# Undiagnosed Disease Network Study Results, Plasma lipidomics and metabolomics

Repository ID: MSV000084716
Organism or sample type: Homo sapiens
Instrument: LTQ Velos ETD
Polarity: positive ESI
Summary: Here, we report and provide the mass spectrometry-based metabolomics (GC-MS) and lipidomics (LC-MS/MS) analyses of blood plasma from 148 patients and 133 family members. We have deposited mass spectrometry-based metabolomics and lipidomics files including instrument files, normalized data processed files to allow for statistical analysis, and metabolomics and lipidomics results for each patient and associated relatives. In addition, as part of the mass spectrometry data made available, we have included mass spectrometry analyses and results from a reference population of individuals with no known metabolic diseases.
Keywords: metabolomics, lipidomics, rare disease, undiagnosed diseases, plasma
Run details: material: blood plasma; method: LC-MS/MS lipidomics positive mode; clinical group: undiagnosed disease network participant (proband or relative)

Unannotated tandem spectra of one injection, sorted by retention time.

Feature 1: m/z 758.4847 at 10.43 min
DOMINANT: 184.0734 / 575.4277
INTERMEDIATE: 219.1749 / 220.1777 / 281.0512 / 299.0603 / 355.0699 / 699.4214 / 699.9097 / 758.4744
MINOR: 149.0450 / 341.0183 / 540.3010 / 702.3904

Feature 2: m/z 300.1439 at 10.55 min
DOMINANT: 283.1959 / 300.1437
INTERMEDIATE: 282.1555
MINOR: 119.0102 / 194.2310 / 204.1802 / 212.0649 / 223.0510 / 230.8088 / 237.2257 / 239.1003 / 240.1982 / 244.2200 / 253.0497

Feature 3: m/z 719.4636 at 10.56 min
DOMINANT: 184.0732 / 191.1430 / 192.1463
INTERMEDIATE: 193.1493 / 371.1621
MINOR: 135.0803 / 136.0834 / 149.0962 / 185.0770 / 301.1419 / 357.1482 / 372.1643 / 385.1774

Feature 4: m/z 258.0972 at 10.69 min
DOMINANT: 241.1472
INTERMEDIATE: 184.1056 / 200.1214 / 211.1060 / 216.0041 / 222.8329 / 240.1622
MINOR: 90.0736 / 122.1227 / 125.9116 / 199.0258 / 212.1466 / 213.0536 / 215.1034

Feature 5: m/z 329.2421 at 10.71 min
DOMINANT: 255.1375 / 268.2396 / 311.2654
INTERMEDIATE: 137.0924 / 180.9557 / 183.0524 / 187.0946 / 197.0048 / 237.1899 / 252.9936 / 269.1808 / 271.2457 / 283.2966 / 312.2674

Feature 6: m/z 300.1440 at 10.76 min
DOMINANT: 283.1496
INTERMEDIATE: 217.2546 / 226.0339 / 240.1513 / 282.3342
MINOR: 115.0376 / 128.0309 / 155.1530 / 184.1879 / 229.2322 / 242.1066 / 257.2801 / 265.3335 / 268.1509

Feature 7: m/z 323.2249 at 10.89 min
DOMINANT: 305.1121
INTERMEDIATE: 209.1866 / 262.3259 / 263.1795 / 265.2760 / 277.2379 / 287.2342
MINOR: 122.9806 / 179.0431 / 193.1537 / 235.2156 / 281.0288 / 291.3349 / 306.3160

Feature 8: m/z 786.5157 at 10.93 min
DOMINANT: 701.0292 / 768.6623
INTERMEDIATE: 184.1223 / 501.0580 / 674.6115 / 702.1088 / 705.4617 / 726.4162 / 727.7549 / 728.7456 / 729.4957 / 730.4476 / 769.5919 / 777.1006

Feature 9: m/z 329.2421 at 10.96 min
DOMINANT: 329.2425
INTERMEDIATE: 186.0580 / 226.8856
MINOR: 98.9837 / 113.0138 / 137.0574 / 145.1043 / 181.0857 / 183.0626 / 197.0797 / 216.0733 / 237.7726 / 255.1203 / 268.2637

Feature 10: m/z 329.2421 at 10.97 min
DOMINANT: 255.1693 / 268.2426 / 311.2737
INTERMEDIATE: 123.1203 / 137.1028 / 181.1511 / 186.1184 / 187.1028 / 197.1444 / 251.0839 / 253.0703 / 269.1034 / 283.2674 / 312.3448

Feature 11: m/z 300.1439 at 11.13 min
DOMINANT: 282.2843 / 283.1463
INTERMEDIATE: 109.0774 / 240.2181 / 254.2670 / 272.9527
MINOR: 172.2245 / 180.0357 / 181.0889 / 237.2787 / 242.0466 / 244.1677 / 255.2643 / 256.9361

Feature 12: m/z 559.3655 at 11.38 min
DOMINANT: 541.4079
INTERMEDIATE: 417.3403 / 447.2582 / 461.3770 / 503.1388 / 523.4478 / 540.3872 / 550.0577
MINOR: 279.2854 / 333.3370 / 389.3750 / 403.3808 / 499.3410 / 505.4521

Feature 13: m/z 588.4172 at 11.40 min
DOMINANT: 501.3305 / 503.3174 / 570.2587 / 571.2952
INTERMEDIATE: 458.1729 / 500.3713 / 502.5875 / 504.1116 / 525.3751 / 528.0486 / 530.1715 / 552.5712 / 553.2974 / 569.4006

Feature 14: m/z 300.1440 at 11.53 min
DOMINANT: 283.1213
INTERMEDIATE: 106.1058 / 124.0672 / 196.0797 / 210.9089 / 225.1981 / 259.1345 / 282.2481
MINOR: 163.0509 / 197.0548 / 240.0286 / 240.9966 / 258.1607 / 268.2170

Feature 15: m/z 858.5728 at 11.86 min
DOMINANT: 802.4283
INTERMEDIATE: 184.0733 / 369.1825 / 370.1855 / 746.3625
MINOR: 168.0891 / 170.1850 / 221.8377 / 291.2788 / 446.8004 / 486.0031 / 688.1133 / 768.4529 / 801.4230

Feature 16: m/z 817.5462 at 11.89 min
DOMINANT: 576.2214 / 632.2089
INTERMEDIATE: 688.3326
MINOR: 219.1373 / 575.3124 / 630.6979 / 687.6545

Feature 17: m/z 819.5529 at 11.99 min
DOMINANT: 577.1929 / 578.1657 / 633.3032 / 634.2516
INTERMEDIATE: 576.2150 / 632.4267 / 689.4122 / 690.2778
MINOR: 219.1951 / 220.0708

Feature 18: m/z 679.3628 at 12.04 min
DOMINANT: 619.5159 / 661.5341 / 662.5146
INTERMEDIATE: 477.9423 / 549.6095 / 558.4016 / 593.6181 / 594.3325 / 643.2637 / 647.6312
MINOR: 357.2219 / 493.3553 / 621.3248 / 633.3879

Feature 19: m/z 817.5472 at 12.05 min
DOMINANT: 576.1887 / 632.2147
INTERMEDIATE: 219.1125 / 688.3184
MINOR: 630.7132 / 800.6769

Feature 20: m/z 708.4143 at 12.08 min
DOMINANT: 621.1854
INTERMEDIATE: 623.3157 / 690.4855 / 691.5829
MINOR: 184.0867 / 259.1143 / 339.1514 / 550.5900 / 618.4932 / 622.5030 / 648.3868 / 672.5282 / 673.5647 / 689.8217

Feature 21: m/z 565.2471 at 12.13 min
DOMINANT: 509.0796
INTERMEDIATE: 271.1429 / 335.0651
MINOR: 215.0813 / 241.0859 / 279.0665 / 453.0851 / 547.3323

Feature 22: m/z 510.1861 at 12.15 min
DOMINANT: 237.0794 / 239.0758
INTERMEDIATE: 223.0521 / 224.0546 / 238.0796 / 454.1254 / 510.1876
MINOR: 279.1149 / 280.1181 / 398.0643 / 453.1239

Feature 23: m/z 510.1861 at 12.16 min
DOMINANT: 460.9856
INTERMEDIATE: 237.0383 / 238.9951 / 454.1409
MINOR: 237.9963 / 452.9969

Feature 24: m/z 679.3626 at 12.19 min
DOMINANT: 594.3445 / 661.6639 / 662.4958
INTERMEDIATE: 178.1804 / 447.3427 / 491.3635 / 591.1833 / 605.3148 / 607.2684 / 616.4437 / 619.3956 / 620.2097 / 623.5367 / 634.0720

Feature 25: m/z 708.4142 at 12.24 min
DOMINANT: 623.2410 / 690.4572
INTERMEDIATE: 573.1733 / 621.3318 / 623.9781 / 648.4444 / 649.1820 / 650.2073 / 651.0261 / 652.4795 / 673.2126 / 681.2692 / 689.5010 / 691.4423

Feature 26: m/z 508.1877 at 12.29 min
DOMINANT: 459.0108
INTERMEDIATE: 237.0825 / 489.4121 / 490.2907
MINOR: 283.1556 / 311.1035 / 418.3448 / 445.3557 / 448.3508 / 449.2793 / 453.2045 / 472.3042 / 491.3052 / 499.6920

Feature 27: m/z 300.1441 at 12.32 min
DOMINANT: 244.2582 / 283.2368
INTERMEDIATE: 72.0420 / 240.0515 / 246.8759 / 282.2157
MINOR: 114.0494 / 186.0999 / 203.0085 / 217.0009 / 218.1844 / 244.9619 / 254.2556 / 255.2631

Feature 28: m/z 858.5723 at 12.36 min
DOMINANT: 772.7060 / 773.3529 / 798.6284 / 840.8516
INTERMEDIATE: 640.4107 / 722.1602 / 737.7275 / 742.8287 / 761.2202 / 799.6166 / 802.3975 / 826.5956 / 840.1027 / 841.4808

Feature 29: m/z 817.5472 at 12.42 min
DOMINANT: 688.2591
INTERMEDIATE: 632.1758 / 743.6960 / 744.3376 / 799.5594 / 800.5245
MINOR: 183.9715 / 481.1993 / 576.1716 / 759.1516

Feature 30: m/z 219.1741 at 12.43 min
DOMINANT: 163.1940
INTERMEDIATE: 137.0899 / 161.1265 / 173.1734 / 177.1225 / 201.1821
MINOR: 123.1200 / 125.1553 / 135.1506 / 147.1163 / 159.9807 / 178.0599 / 201.8875 / 203.0952

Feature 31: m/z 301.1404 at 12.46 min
DOMINANT: 301.1391
MINOR: 139.0948 / 148.8973 / 164.0580 / 181.1708 / 197.1912 / 219.1335 / 222.1841 / 241.1380 / 245.0401 / 255.1235 / 265.2696 / 269.0246 / 273.3033

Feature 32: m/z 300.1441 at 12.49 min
DOMINANT: 283.1805
INTERMEDIATE: 95.0898 / 106.1391 / 114.0876 / 225.0751 / 282.1379
MINOR: 102.1318 / 135.0605 / 137.1194 / 199.0165 / 239.3042 / 240.0835 / 241.2756 / 265.1324

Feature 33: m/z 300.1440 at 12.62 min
DOMINANT: 282.2620 / 283.2601
INTERMEDIATE: 215.1182 / 240.0130
MINOR: 99.1042 / 132.9157 / 138.1278 / 215.9657 / 222.8362 / 226.1855 / 227.1466 / 237.9185 / 244.0977 / 254.2927

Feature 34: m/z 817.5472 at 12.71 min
DOMINANT: 184.0733
INTERMEDIATE: 185.0772 / 219.1750
MINOR: 133.0860 / 224.0138 / 248.8991 / 317.9673 / 332.1502 / 357.1396 / 400.7383 / 457.2352 / 469.5538 / 502.5060 / 684.7995

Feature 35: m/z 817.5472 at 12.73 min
DOMINANT: 688.2704
INTERMEDIATE: 576.1570 / 632.1892 / 743.5428 / 744.3400 / 799.6556 / 800.5354
MINOR: 183.9830 / 219.0193 / 481.1629 / 526.1880 / 687.1537 / 733.0873 / 757.2876

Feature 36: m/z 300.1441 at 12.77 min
DOMINANT: 282.2155 / 283.1693
INTERMEDIATE: 168.0906 / 170.0725 / 240.1486
MINOR: 99.0157 / 127.9922 / 182.9281 / 200.2576 / 212.1916 / 241.1167 / 243.0785 / 244.1578 / 265.1674

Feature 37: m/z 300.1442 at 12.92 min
DOMINANT: 283.1461
INTERMEDIATE: 96.9849 / 115.0476 / 152.0286 / 179.1456 / 199.1313 / 210.0970 / 223.0223 / 240.2552 / 242.1612 / 268.1877 / 282.2959
MINOR: 226.2861 / 265.2212

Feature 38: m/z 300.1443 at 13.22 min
DOMINANT: 282.2655 / 283.2180
INTERMEDIATE: 212.2428 / 228.2121 / 240.0177 / 240.9766 / 258.1260 / 265.9302 / 272.2586 / 298.0303
MINOR: 156.1202 / 179.0919 / 183.1465 / 254.2221

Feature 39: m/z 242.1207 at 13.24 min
DOMINANT: 182.0540 / 224.1985 / 225.1173
INTERMEDIATE: 80.8836 / 127.8279 / 169.1859 / 172.1103 / 172.8019 / 183.1343 / 196.2036 / 200.0000 / 207.1516 / 213.9901 / 223.2258

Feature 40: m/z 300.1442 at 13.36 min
DOMINANT: 282.1720 / 283.1146
INTERMEDIATE: 240.1520 / 265.3049
MINOR: 111.1034 / 123.1516 / 124.0574 / 128.0584 / 168.1241 / 168.9112 / 170.9563 / 206.9726 / 243.2787 / 270.0323

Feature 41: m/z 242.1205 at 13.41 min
DOMINANT: 182.0523 / 183.1705 / 224.1320 / 225.1249
INTERMEDIATE: 101.9890 / 128.1349 / 154.0527 / 169.1170 / 196.0684 / 200.0926 / 207.1266 / 214.2685
MINOR: 80.9901 / 115.0498

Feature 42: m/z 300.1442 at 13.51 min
DOMINANT: 283.1726
INTERMEDIATE: 172.0548 / 240.0898 / 281.9771
MINOR: 95.0070 / 123.9463 / 168.9875 / 184.0685 / 195.0967 / 207.1659 / 226.1520 / 241.0286 / 258.1811 / 264.2227

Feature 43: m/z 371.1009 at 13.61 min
DOMINANT: 266.9991 / 285.0099 / 355.0701
INTERMEDIATE: 281.0514
MINOR: 149.0449 / 268.9790 / 299.0619 / 339.0381

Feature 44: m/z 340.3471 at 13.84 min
DOMINANT: 323.3524
INTERMEDIATE: 305.3354
MINOR: 303.3636 / 304.3739

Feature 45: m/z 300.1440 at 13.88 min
DOMINANT: 245.0331 / 282.0949 / 283.1398
INTERMEDIATE: 138.9977 / 158.9920 / 169.0193 / 210.0945 / 212.1324 / 215.0126 / 240.0903 / 241.9736 / 244.2332 / 265.0991 / 267.0031

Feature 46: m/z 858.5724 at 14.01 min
DOMINANT: 640.3080 / 773.5087 / 798.6434 / 839.8962 / 840.6227
INTERMEDIATE: 422.1185 / 673.5829 / 696.4420 / 743.6971 / 774.2436 / 802.3843 / 814.3515 / 822.4126 / 841.5434

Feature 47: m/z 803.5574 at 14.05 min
DOMINANT: 219.1744 / 220.1778
INTERMEDIATE: 221.1810

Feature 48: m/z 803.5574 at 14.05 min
DOMINANT: 219.0760 / 220.1028
INTERMEDIATE: 221.1067 / 785.7003 / 786.4132
MINOR: 203.0674 / 204.0718 / 729.4601 / 730.3367 / 784.7108

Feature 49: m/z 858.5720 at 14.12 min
DOMINANT: 640.3453
INTERMEDIATE: 422.0892 / 604.4464 / 639.6508 / 673.3590 / 681.7241 / 798.3740 / 799.5541 / 822.5256 / 839.8746 / 840.6715 / 841.4800
MINOR: 297.2994 / 837.0370

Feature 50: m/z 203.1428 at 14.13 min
DOMINANT: 161.0448 / 185.1157
INTERMEDIATE: 83.0290 / 97.1189 / 121.0388 / 123.0129 / 132.8998 / 142.8318 / 144.9713 / 146.9327 / 157.0839 / 175.0656 / 188.1515
MINOR: 170.1048

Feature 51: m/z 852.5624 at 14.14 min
DOMINANT: 634.4622
INTERMEDIATE: 184.0786 / 608.4373 / 765.4598 / 767.2578 / 768.2946 / 780.7198 / 792.4194 / 793.6345 / 808.8496 / 816.6391 / 834.4514 / 835.6107 / 852.5503

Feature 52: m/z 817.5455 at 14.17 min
DOMINANT: 219.1006 / 744.2882
INTERMEDIATE: 526.1349 / 576.1895 / 632.2359 / 688.2156
MINOR: 203.0473 / 470.1428 / 742.7785

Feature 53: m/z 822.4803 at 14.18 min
DOMINANT: 766.4397
INTERMEDIATE: 184.0733 / 330.1060 / 548.2734 / 604.3350
MINOR: 219.1750 / 386.1730 / 639.4939

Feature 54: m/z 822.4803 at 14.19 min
DOMINANT: 766.3782
INTERMEDIATE: 604.2698 / 804.4939
MINOR: 386.0923 / 548.2794 / 763.4237

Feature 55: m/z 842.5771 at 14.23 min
DOMINANT: 660.5107 / 757.6056 / 823.8095
INTERMEDIATE: 406.3902 / 436.3085 / 522.3823 / 629.3737 / 787.3320 / 806.2086 / 824.7938
MINOR: 183.9061 / 706.4313 / 784.9540

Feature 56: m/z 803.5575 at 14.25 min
DOMINANT: 219.1743 / 220.1778
INTERMEDIATE: 221.1810
MINOR: 184.0733

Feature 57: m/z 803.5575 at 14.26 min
DOMINANT: 219.1567 / 220.1510
INTERMEDIATE: 221.1080 / 786.3334
MINOR: 203.1464 / 204.1146 / 561.1490 / 729.7321 / 730.5390 / 784.9589

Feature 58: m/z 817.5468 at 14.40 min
DOMINANT: 219.0500
INTERMEDIATE: 576.2429 / 632.1185 / 688.2748 / 744.1910
MINOR: 178.9969 / 203.0297 / 463.1937 / 687.6341 / 742.5948 / 799.3744 / 800.5427

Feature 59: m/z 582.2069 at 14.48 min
DOMINANT: 533.0609
INTERMEDIATE: 237.0036 / 371.0802 / 532.4473
MINOR: 310.9990 / 496.9175 / 564.4444 / 565.4163

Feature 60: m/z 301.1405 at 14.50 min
DOMINANT: 240.2111 / 301.1363
INTERMEDIATE: 283.2401
MINOR: 99.0480 / 107.0872 / 173.1894 / 177.0345 / 189.1847 / 212.8164 / 219.0191 / 241.1049 / 243.2639 / 244.7838 / 284.0020
